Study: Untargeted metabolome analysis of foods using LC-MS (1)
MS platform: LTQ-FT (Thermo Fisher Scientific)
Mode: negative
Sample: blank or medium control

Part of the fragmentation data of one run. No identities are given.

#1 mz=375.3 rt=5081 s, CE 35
m/z (Th), Intensity
359.2, 3867
357.4, 10000
356.2, 316
343.4, 1564
341.4, 446
339.1, 670
331.2, 1127
329.1, 522
325.2, 307
319.3, 182
317.4, 190
302.3, 215
287.0, 218
278.8, 169

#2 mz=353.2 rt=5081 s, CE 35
m/z (Th), Intensity
338.1, 151
337.2, 2162
335.3, 10000
334.6, 322
317.2, 503
309.3, 454
308.3, 173
307.0, 119
281.2, 222
277.1, 210
259.3, 1274
241.3, 175
223.2, 297
195.1, 126

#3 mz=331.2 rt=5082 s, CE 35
m/z (Th), Intensity
314.2, 609
313.2, 10000
312.6, 484
311.2, 236
302.8, 548
295.0, 1493
287.1, 1242
285.0, 1663
271.9, 256
269.4, 980
268.2, 578
265.2, 265
251.5, 352
185.1, 227

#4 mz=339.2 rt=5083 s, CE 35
m/z (Th), Intensity
323.2, 1721
321.3, 10000
297.0, 104
295.3, 521
277.2, 188
275.1, 130
271.3, 107
267.2, 114
183.0, 387

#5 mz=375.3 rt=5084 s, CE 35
m/z (Th), Intensity
375.2, 237
359.2, 5942
358.0, 879
357.3, 10000
356.3, 522
343.3, 2900
339.2, 317
331.4, 1098
325.2, 292
285.4, 367
269.2, 873
234.4, 237
217.3, 262
183.4, 327

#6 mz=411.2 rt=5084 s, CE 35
m/z (Th), Intensity
396.2, 1383
395.2, 1382
394.1, 1002
393.2, 10000
392.4, 5254
381.3, 1121
375.2, 1024
367.3, 9180
357.4, 2551
349.4, 2087
339.3, 7363
320.8, 1514
303.4, 1602
295.0, 1686

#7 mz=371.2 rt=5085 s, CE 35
m/z (Th), Intensity
355.4, 339
354.1, 284
353.2, 10000
335.4, 1377
329.2, 347
327.3, 1272
325.4, 591
311.3, 632
277.3, 294
259.3, 402
227.1, 250
223.3, 594
201.2, 213
159.1, 240

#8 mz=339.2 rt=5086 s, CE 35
m/z (Th), Intensity
339.4, 109
323.4, 1831
322.0, 321
321.2, 10000
295.3, 413
184.0, 143
183.0, 504

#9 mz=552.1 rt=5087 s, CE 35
m/z (Th), Intensity
534.4, 2349
516.1, 1683
514.4, 2722
508.1, 1178
507.3, 1752
506.2, 1187
482.1, 1154
456.2, 9009
455.2, 3970
447.3, 1440
221.9, 10000
220.9, 1327
219.7, 2607
203.9, 1416

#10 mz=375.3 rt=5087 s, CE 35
m/z (Th), Intensity
374.9, 356
359.2, 3391
357.2, 10000
347.0, 370
343.3, 779
339.6, 246
339.0, 788
331.2, 969
329.2, 1052
316.8, 355
315.0, 280
291.3, 328
268.9, 267
170.9, 278

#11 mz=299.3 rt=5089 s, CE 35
m/z (Th), Intensity
284.1, 2186
283.1, 10000
281.2, 5874
280.4, 885
271.3, 678
263.9, 1833
263.1, 1068
261.9, 996
256.2, 568
255.4, 2971
254.5, 935
253.3, 1912
239.1, 446
237.2, 908

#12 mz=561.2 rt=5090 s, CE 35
m/z (Th), Intensity
542.8, 5957
541.4, 1748
525.2, 2068
515.2, 10000
514.2, 2125
507.2, 737
505.3, 2539
463.6, 919
447.2, 1458
427.4, 986
346.9, 820
338.2, 1582
290.0, 1534
204.2, 777

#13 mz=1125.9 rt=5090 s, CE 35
m/z (Th), Intensity
1014.7, 10000

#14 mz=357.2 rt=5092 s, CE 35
m/z (Th), Intensity
341.4, 1157
339.3, 10000
323.3, 1831
315.2, 175
313.3, 394
299.4, 298
297.3, 300
285.2, 388
271.2, 282
257.1, 223
255.1, 188
243.2, 281
229.2, 293
227.1, 232

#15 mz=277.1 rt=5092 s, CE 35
m/z (Th), Intensity
259.0, 5396
257.9, 518
249.2, 1438
241.0, 666
235.3, 1351
233.2, 9102
205.1, 2703
147.1, 492
135.0, 2583
133.9, 10000
133.3, 492
129.0, 520
127.1, 6372
120.9, 1841

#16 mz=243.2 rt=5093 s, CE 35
m/z (Th), Intensity
227.0, 1277
226.0, 4790
225.1, 10000
209.3, 400
199.1, 3145
197.2, 3560
185.3, 878
183.1, 687
182.1, 449
181.3, 554
175.0, 1219
170.1, 613
155.0, 690
127.1, 829

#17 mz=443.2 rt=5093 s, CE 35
m/z (Th), Intensity
427.4, 1324
426.1, 1313
425.1, 8218
399.3, 2140
397.4, 4495
389.3, 2191
388.5, 1170
387.4, 10000
374.9, 1089
353.2, 2664
337.4, 1554
333.3, 1754
330.1, 1229
140.8, 1436

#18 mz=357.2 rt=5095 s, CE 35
m/z (Th), Intensity
341.3, 1126
339.3, 10000
323.3, 1650
321.3, 170
315.2, 162
313.3, 389
297.3, 171
285.2, 324
271.2, 450
269.3, 171
257.2, 172
243.2, 302
227.2, 247
201.1, 163

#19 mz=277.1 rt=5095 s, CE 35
m/z (Th), Intensity
259.2, 2502
249.5, 1019
236.5, 706
235.3, 1343
233.1, 10000
231.4, 549
205.2, 2727
183.2, 577
147.0, 1066
135.0, 2964
134.0, 6333
127.1, 6318
121.0, 2827
107.1, 1676

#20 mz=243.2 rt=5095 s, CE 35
m/z (Th), Intensity
227.1, 2878
225.9, 5532
225.1, 10000
223.3, 279
214.9, 637
213.0, 435
207.0, 551
199.1, 3550
197.3, 5063
183.0, 1869
181.1, 781
175.0, 681
100.9, 313
92.9, 403

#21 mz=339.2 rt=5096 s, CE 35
m/z (Th), Intensity
325.2, 1621
324.2, 194
323.3, 10000
313.3, 251
306.0, 164
297.2, 1028
296.4, 180
295.2, 332
293.2, 226
285.2, 197
282.9, 231
279.5, 212
273.1, 165
271.2, 271

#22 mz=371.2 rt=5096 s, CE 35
m/z (Th), Intensity
355.2, 1066
353.4, 10000
352.6, 1255
339.2, 734
335.3, 946
330.1, 312
329.2, 822
327.2, 1761
325.3, 1039
309.2, 317
283.2, 272
277.3, 259
255.4, 358
247.4, 243

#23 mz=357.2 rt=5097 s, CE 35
m/z (Th), Intensity
341.3, 1357
339.3, 10000
323.3, 1478
315.3, 116
313.4, 355
311.3, 189
299.3, 141
297.4, 251
285.3, 483
273.2, 129
271.2, 226
269.3, 161
229.3, 189
214.9, 144

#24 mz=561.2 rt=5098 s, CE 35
m/z (Th), Intensity
542.9, 6792
537.8, 3975
526.2, 1323
525.3, 1372
524.6, 1807
517.5, 1709
515.4, 6396
514.3, 10000
507.0, 1953
465.5, 1866
447.3, 2250
446.1, 2952
429.3, 2190
418.6, 1500

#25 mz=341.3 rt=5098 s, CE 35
m/z (Th), Intensity
325.3, 1271
324.1, 283
323.3, 10000
322.1, 170
313.3, 212
309.3, 171
299.2, 153
297.2, 931
295.4, 116
270.9, 124
255.1, 208
198.9, 115
172.0, 152
143.0, 112

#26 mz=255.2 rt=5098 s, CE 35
m/z (Th), Intensity
239.1, 345
238.1, 734
237.2, 10000
235.3, 235
211.8, 218
211.1, 9844
195.1, 622
193.2, 445
183.2, 920
181.3, 403
171.1, 224
167.1, 228
141.7, 259
139.0, 294

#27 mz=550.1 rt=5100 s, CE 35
m/z (Th), Intensity
545.3, 386
541.1, 339
532.4, 746
531.3, 1331
514.3, 4297
513.6, 336
504.0, 1930
492.2, 406
491.5, 597
489.4, 315
481.7, 440
454.2, 10000
219.9, 6987
201.9, 957

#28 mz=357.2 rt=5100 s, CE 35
m/z (Th), Intensity
343.4, 567
342.6, 279
341.4, 10000
325.2, 145
323.1, 166
322.3, 185
315.1, 103
312.3, 114
287.3, 164
246.1, 116
230.6, 111

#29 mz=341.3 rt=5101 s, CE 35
m/z (Th), Intensity
325.3, 1477
324.0, 290
323.2, 10000
321.3, 127
309.1, 179
305.1, 227
297.2, 1136
273.2, 181
271.2, 101
270.3, 101
261.4, 105
253.3, 222
241.9, 178

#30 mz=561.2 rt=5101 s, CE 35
m/z (Th), Intensity
552.0, 1908
542.8, 10000
538.6, 1686
515.4, 5908
514.4, 5645
505.4, 1549
503.2, 2018
499.1, 2495
486.5, 1438
459.3, 1270
443.1, 1608
338.9, 1494
292.7, 1351
279.3, 1455
